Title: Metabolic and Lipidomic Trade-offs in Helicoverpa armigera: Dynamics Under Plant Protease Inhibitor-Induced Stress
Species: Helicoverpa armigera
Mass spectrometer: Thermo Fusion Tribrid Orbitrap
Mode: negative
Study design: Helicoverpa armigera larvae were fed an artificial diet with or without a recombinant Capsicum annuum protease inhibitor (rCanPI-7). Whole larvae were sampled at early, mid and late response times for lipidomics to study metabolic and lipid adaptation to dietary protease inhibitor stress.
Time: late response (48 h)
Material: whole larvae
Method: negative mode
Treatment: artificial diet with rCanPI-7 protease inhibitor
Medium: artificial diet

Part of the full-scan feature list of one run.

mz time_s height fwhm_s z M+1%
560.8098 981 4.7e4 106 - -
478.9458 981 1.6e4 112 - -
461.8823 981 1.5e4 104 - -
285.2077 981 1.4e4 159 - -
890.7194 981 1.2e4 93 - -
827.5663 981 9.9e3 115 - -
945.8277 981 9.4e3 32 - -
630.7944 982 1.7e4 106 - -
462.9600 982 1.5e4 129 - -
328.1693 982 1.2e4 97 - -
390.8815 982 1.1e4 117 - -
720.7914 982 1.0e4 100 - -
240.9293 984 5.1e4 132 - -
968.7358 984 1.9e4 104 - -
616.7715 984 1.5e4 95 - -
1034.7267 984 1.4e4 88 - -
721.8077 984 1.2e4 97 - -
378.2775 984 1.1e4 116 - -
640.8229 986 1.8e4 111 - -
586.8128 986 9.4e3 71 - -
672.8794 986 9.3e3 79 - -
527.8729 988 4.1e4 113 - -
764.7729 988 4.1e4 106 - -
459.8853 988 3.5e4 117 - -
318.9480 988 1.5e4 86 - -
473.2838 988 1.3e4 63 - -
1124.7700 988 9.5e3 55 - -
694.7883 990 6.0e4 106 - -
517.8440 990 1.7e4 89 - -
754.7439 990 1.6e4 98 - -
528.8539 990 1.2e4 93 - -
445.8957 990 1.2e4 109 - -
706.8140 991 9.6e4 111 - -
401.9264 991 6.2e4 131 - -
900.7482 991 2.6e4 104 - -
653.8199 991 1.4e4 100 - -
847.8059 991 9.4e3 7 - -
830.7638 993 3.5e4 95 - -
776.7985 993 1.4e4 91 - -
870.7701 993 1.1e4 25 - -
1040.7389 993 9.8e3 14 - -
620.7658 993 9.7e3 73 - -
502.8509 995 9.7e4 115 - -
609.5594 995 5.4e4 109 - -
628.7976 997 5.0e4 104 - -
391.8976 997 2.9e4 116 - -
655.8171 997 9.8e3 97 - -
902.7456 997 9.2e3 61 - -
429.1516 998 1.9e4 134 - -
652.8033 998 1.2e4 106 - -
571.8705 998 9.3e3 85 - -
840.7924 1000 8.4e4 113 - -
799.8249 1000 1.8e4 97 - -
504.8477 1000 1.8e4 115 - -
904.7644 1000 1.0e4 45 - -
908.7801 1002 6.4e4 109 - -
916.7040 1002 2.1e4 48 - -
966.7388 1002 1.6e4 102 - -
569.8451 1002 1.6e4 107 - -
582.5314 1002 1.6e4 106 - -
501.8575 1002 1.4e4 111 - -
638.5944 1002 1.0e4 50 - -
731.8367 1004 2.6e4 106 - -
360.9750 1004 1.4e4 130 - -
700.8012 1004 1.1e4 56 - -
626.8006 1006 5.5e4 106 - -
774.8018 1007 8.0e4 111 - -
458.8692 1007 2.3e4 130 - -
977.7674 1007 2.0e4 79 - -
1102.7139 1007 1.1e4 61 - -
813.8113 1007 1.0e4 39 - -
910.7773 1009 3.7e4 109 - -
1112.7425 1009 2.1e4 38 - -
944.7724 1009 1.2e4 25 - -
818.8278 1009 1.0e4 27 - -
637.8316 1011 2.1e4 100 - -
917.7080 1011 1.4e4 48 - -
565.1271 1011 1.3e4 116 - -
785.8340 1011 1.2e4 97 - -
647.3599 1011 9.8e3 45 - -
311.1694 1013 2.1e4 120 - -
909.7805 1013 2.0e4 88 - -
708.8110 1013 1.8e4 104 - -
787.3134 1013 1.1e4 34 - -
857.7826 1013 9.6e3 75 - -
696.7852 1015 5.2e4 106 - -
511.8862 1015 4.7e4 125 - -
832.7607 1015 3.0e4 93 - -
665.8455 1015 1.1e4 102 - -
834.7577 1015 1.0e4 73 - -
595.8606 1016 3.8e4 111 - -
707.8178 1016 1.4e4 91 - -
855.3009 1016 1.2e4 47 - -
938.7580 1016 1.2e4 7 - -
808.7973 1016 1.2e4 84 - -
825.3226 1016 1.1e4 55 - -
637.5912 1018 2.2e4 90 - -
394.9721 1018 1.5e4 128 - -
775.8049 1018 1.1e4 102 - -
732.8176 1018 9.9e3 20 - -
842.7895 1020 5.3e4 113 - -
497.1395 1020 1.5e4 121 - -
1104.7110 1020 1.1e4 82 - -
584.8159 1020 1.1e4 100 - -
701.1029 1020 1.0e4 93 - -
469.9141 1022 6.7e4 130 - -
307.9232 1022 1.7e4 121 - -
682.9090 1022 1.2e4 107 - -
584.8845 1022 9.7e3 16 - -
705.8187 1024 3.0e4 93 - -
766.7699 1024 1.4e4 100 - -
691.3828 1024 1.3e4 34 - -
1117.7573 1024 1.3e4 29 - -
603.8341 1024 1.3e4 63 - -
904.7649 1024 1.2e4 13 - -
876.7846 1024 1.0e4 34 - -
671.8222 1025 1.8e4 63 - -
599.5312 1025 1.3e4 79 - -
596.8417 1025 1.3e4 111 - -
843.7927 1025 9.8e3 88 - -
710.3335 1025 9.5e3 22 - -
867.8125 1027 1.7e4 91 - -
942.7750 1027 1.5e4 57 - -
734.7951 1027 1.2e4 56 - -
813.3138 1027 1.0e4 18 - -
976.7675 1029 3.9e4 111 - -
571.4992 1029 1.2e4 84 - -
574.8550 1029 1.1e4 70 - -
333.9389 1031 5.2e4 133 - -
663.8485 1031 3.2e4 106 - -
807.7974 1031 2.1e4 90 - -
597.8575 1031 1.4e4 113 - -
789.7955 1031 1.0e4 91 - -
870.7706 1032 1.2e4 32 - -
922.2883 1032 1.0e4 22 - -
618.3810 1032 9.9e3 14 - -
802.8990 1032 9.3e3 29 - -
874.7871 1034 1.2e4 90 - -
779.8167 1034 1.1e4 66 - -
633.1149 1034 1.1e4 106 - -
888.2947 1034 1.0e4 11 - -
806.7992 1036 1.5e4 75 - -
513.8829 1036 1.5e4 118 - -
723.3414 1036 1.4e4 84 - -
821.3074 1036 1.2e4 82 - -
554.9093 1036 9.9e3 18 - -
691.4671 1038 1.2e4 75 - -
860.3150 1038 1.1e4 23 - -
621.3597 1038 1.0e4 23 - -
709.8318 1040 3.5e4 83 - -
675.8380 1040 3.3e4 83 - -
738.8114 1040 2.1e4 40 - -
1045.7544 1040 1.5e4 84 - -
744.8245 1041 3.3e4 74 - -
739.8097 1041 2.2e4 81 1 60
943.7725 1041 1.8e4 66 - -
585.8320 1041 1.6e4 102 - -
639.8297 1041 1.5e4 104 - -
614.9214 1041 1.4e4 115 - -
854.3018 1041 1.2e4 48 - -
663.4352 1041 1.2e4 57 - -
292.9875 1041 1.1e4 54 - -
602.8355 1041 1.1e4 14 - -
792.3280 1041 1.1e4 36 - -
758.3337 1041 9.9e3 34 - -
939.7574 1041 9.7e3 14 - -
579.8743 1043 5.2e4 126 - -
846.8057 1043 2.9e4 70 - -
841.7931 1043 2.4e4 93 - -
880.7996 1043 2.2e4 41 - -
875.7852 1043 1.8e4 74 - -
1083.7631 1043 1.6e4 77 - -
695.3614 1043 1.1e4 20 - -
672.8214 1043 1.1e4 82 - -
1079.7468 1043 1.1e4 79 - -
812.8121 1045 3.4e4 68 1 38
978.7651 1045 2.9e4 100 - -
608.8485 1045 2.0e4 84 - -
935.8003 1045 1.3e4 93 - -
655.3537 1045 1.1e4 57 - -
677.8353 1045 1.1e4 54 - -
820.3085 1045 9.4e3 16 - -
866.7947 1047 1.6e4 70 - -
430.9262 1047 1.6e4 111 - -
689.3476 1047 1.5e4 82 - -
859.3161 1047 1.3e4 70 - -
944.7717 1047 9.8e3 16 - -
743.8257 1049 3.2e4 79 - -
809.8540 1049 2.0e4 108 - -
670.8236 1049 1.4e4 90 - -
710.8305 1050 3.5e4 86 - -
642.8428 1050 3.0e4 83 - -
641.8440 1050 2.8e4 81 - -
1044.7552 1050 2.6e4 102 - -
981.7824 1050 2.3e4 36 - -
607.8501 1050 1.9e4 91 - -
1011.7598 1050 1.7e4 74 - -
546.9339 1050 1.5e4 116 - -
750.8397 1050 1.2e4 45 - -
1147.7348 1050 1.2e4 25 - -
